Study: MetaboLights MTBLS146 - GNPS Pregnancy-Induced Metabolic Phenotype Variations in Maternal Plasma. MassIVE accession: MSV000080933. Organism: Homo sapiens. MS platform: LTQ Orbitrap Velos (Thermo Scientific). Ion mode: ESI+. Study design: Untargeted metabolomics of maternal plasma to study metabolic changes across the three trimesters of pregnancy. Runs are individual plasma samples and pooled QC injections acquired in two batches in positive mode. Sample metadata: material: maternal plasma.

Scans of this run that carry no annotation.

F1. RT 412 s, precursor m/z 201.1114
strong (>30%): 183.1069 129.1006
medium (5-30%): 147.0957 111.0920

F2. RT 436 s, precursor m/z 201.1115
strong (>30%): 183.0601 129.0522
medium (5-30%): 147.0556 111.0747
weak (<5%): 101.1288

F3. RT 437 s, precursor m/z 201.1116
strong (>30%): 183.1124 129.0989
medium (5-30%): 147.1125 111.1268
weak (<5%): 101.1165

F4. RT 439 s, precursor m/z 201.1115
strong (>30%): 183.1046 129.0739
medium (5-30%): 147.0935 111.0840

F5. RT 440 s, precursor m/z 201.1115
strong (>30%): 183.1029 129.0845
medium (5-30%): 147.0641 111.1042
weak (<5%): 101.0964

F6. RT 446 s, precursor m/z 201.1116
strong (>30%): 183.1062 129.1032 111.1044
medium (5-30%): 147.0869

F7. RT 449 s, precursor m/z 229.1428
strong (>30%): 211.1369 147.0915 129.1030
medium (5-30%): 193.1402 111.1259

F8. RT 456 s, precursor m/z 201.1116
strong (>30%): 183.0931 129.1012
medium (5-30%): 155.0665 147.1582 111.1085

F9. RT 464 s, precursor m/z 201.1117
strong (>30%): 183.0661 129.0923
medium (5-30%): 147.0044 111.0839
weak (<5%): 155.1268

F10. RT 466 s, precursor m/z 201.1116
strong (>30%): 183.1114 129.0831
medium (5-30%): 155.0655 147.1449 111.1083
weak (<5%): 101.1346

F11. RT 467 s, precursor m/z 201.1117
strong (>30%): 183.0869 129.0628
medium (5-30%): 155.0109 147.0774 111.0991
weak (<5%): 101.1050

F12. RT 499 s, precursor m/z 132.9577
strong (>30%): 101.0389 88.9650
medium (5-30%): 115.0606 104.9926 88.0534 86.1014
weak (<5%): 97.0247 90.0225

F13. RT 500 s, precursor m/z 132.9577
strong (>30%): 101.0406 88.9373
medium (5-30%): 115.0927 88.0487 87.0706 86.0930
weak (<5%): 97.1090

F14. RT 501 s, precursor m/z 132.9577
strong (>30%): 101.0556 88.9927
medium (5-30%): 115.1109 105.0731 88.1224 86.1196
weak (<5%): 90.0896

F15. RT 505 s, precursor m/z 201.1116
strong (>30%): 183.0961 129.0703
medium (5-30%): 171.0238 169.1161 155.0170 147.0868 111.0815

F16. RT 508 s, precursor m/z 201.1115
strong (>30%): 183.0553 129.0699
medium (5-30%): 173.1561 170.9975 169.0092 155.0380 147.0578 111.0754
weak (<5%): 101.1019

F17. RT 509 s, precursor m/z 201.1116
strong (>30%): 183.1282 129.1069
medium (5-30%): 171.0227 169.0262 155.0650 147.0842 111.0970
weak (<5%): 173.1088 101.1058

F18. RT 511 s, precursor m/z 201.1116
strong (>30%): 183.0961 129.0735
medium (5-30%): 171.0167 169.0723 155.0240 147.0790 111.1000
weak (<5%): 101.1088

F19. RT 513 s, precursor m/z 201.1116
strong (>30%): 183.0636 129.0780
medium (5-30%): 170.9882 169.0067 155.0093 147.1105 111.0862
weak (<5%): 173.0839 101.1122

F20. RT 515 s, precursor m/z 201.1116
strong (>30%): 183.0983 129.0432
medium (5-30%): 170.9817 169.0084 155.0143 147.1777 111.0636
weak (<5%): 173.0712 101.0802

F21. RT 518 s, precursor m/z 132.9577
strong (>30%): 101.0397 89.0029
medium (5-30%): 114.9830 105.0690 88.1217 87.0822 86.1179
weak (<5%): 90.0164

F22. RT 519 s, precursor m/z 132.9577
strong (>30%): 101.0291 88.9833
medium (5-30%): 105.1071 88.0758 87.0978

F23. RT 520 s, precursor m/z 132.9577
strong (>30%): 101.0311 88.9806
medium (5-30%): 115.0872 105.1314 90.0701 87.1156

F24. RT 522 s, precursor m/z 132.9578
strong (>30%): 101.0453 89.0014
medium (5-30%): 115.1158 105.1194 88.0436 87.1130
weak (<5%): 90.0352

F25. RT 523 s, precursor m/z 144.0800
strong (>30%): 127.1326 126.0949 117.1162 98.1278 84.0911
medium (5-30%): 115.0389 101.0205 100.0850 85.1217

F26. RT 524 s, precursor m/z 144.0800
strong (>30%): 126.1561 117.1138 112.0851 98.1298 84.0975
medium (5-30%): 118.1585 113.1355 111.1198 102.1229 101.0662 99.1245 88.0802
weak (<5%): 125.0868

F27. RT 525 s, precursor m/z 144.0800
strong (>30%): 127.1294 84.0755
medium (5-30%): 116.1201 115.1350 101.0213 100.0237 88.0849 85.0212

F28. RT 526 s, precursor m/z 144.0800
strong (>30%): 127.1404 117.1591 112.1501 99.1043 98.0766
medium (5-30%): 128.1423 126.0195 118.1059
weak (<5%): 66.0491

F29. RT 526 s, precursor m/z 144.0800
strong (>30%): 127.0852
medium (5-30%): 117.1462 116.1561 112.1309 101.0154 99.1255

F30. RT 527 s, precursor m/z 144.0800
strong (>30%): 127.1228
medium (5-30%): 117.1344 116.1517 112.0790 99.1089
weak (<5%): 118.1473

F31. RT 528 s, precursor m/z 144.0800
strong (>30%): 127.0267 112.0947 99.0479
medium (5-30%): 126.1208 117.0896 116.0595 114.1252 109.1144 101.0023 84.0903
weak (<5%): 115.1275

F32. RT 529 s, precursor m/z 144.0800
strong (>30%): 127.0385 117.1275 99.1235
medium (5-30%): 126.0147 112.0757
weak (<5%): 84.1132

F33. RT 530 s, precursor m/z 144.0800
strong (>30%): 127.1035
medium (5-30%): 117.1084 116.1288 112.1380 102.1120
weak (<5%): 126.1299

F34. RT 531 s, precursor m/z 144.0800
strong (>30%): 127.0283 117.0963 99.1289
medium (5-30%): 126.1048 112.0886 100.9995 98.1045 84.0987
weak (<5%): 83.0881

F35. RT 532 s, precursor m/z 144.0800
strong (>30%): 127.0285 117.1270 112.0491 99.1370
medium (5-30%): 116.1022 102.1362 101.0349 85.0701 84.1123

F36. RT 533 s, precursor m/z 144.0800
strong (>30%): 127.1199
medium (5-30%): 126.0694 117.1105 99.0027
weak (<5%): 116.1432

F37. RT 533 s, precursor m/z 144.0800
strong (>30%): 127.0319 99.0544
medium (5-30%): 126.1133 117.1352 116.0796 88.0430

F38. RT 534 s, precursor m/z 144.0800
strong (>30%): 127.0528 112.0592
medium (5-30%): 126.1452 117.0595 116.0991 99.1191
weak (<5%): 101.0287

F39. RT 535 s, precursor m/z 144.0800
strong (>30%): 127.0769 112.0538 99.1364 98.1191
medium (5-30%): 126.0739 117.1459 102.0801 101.1241 84.1104

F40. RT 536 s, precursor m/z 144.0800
strong (>30%): 127.0484
medium (5-30%): 126.1666 101.0840
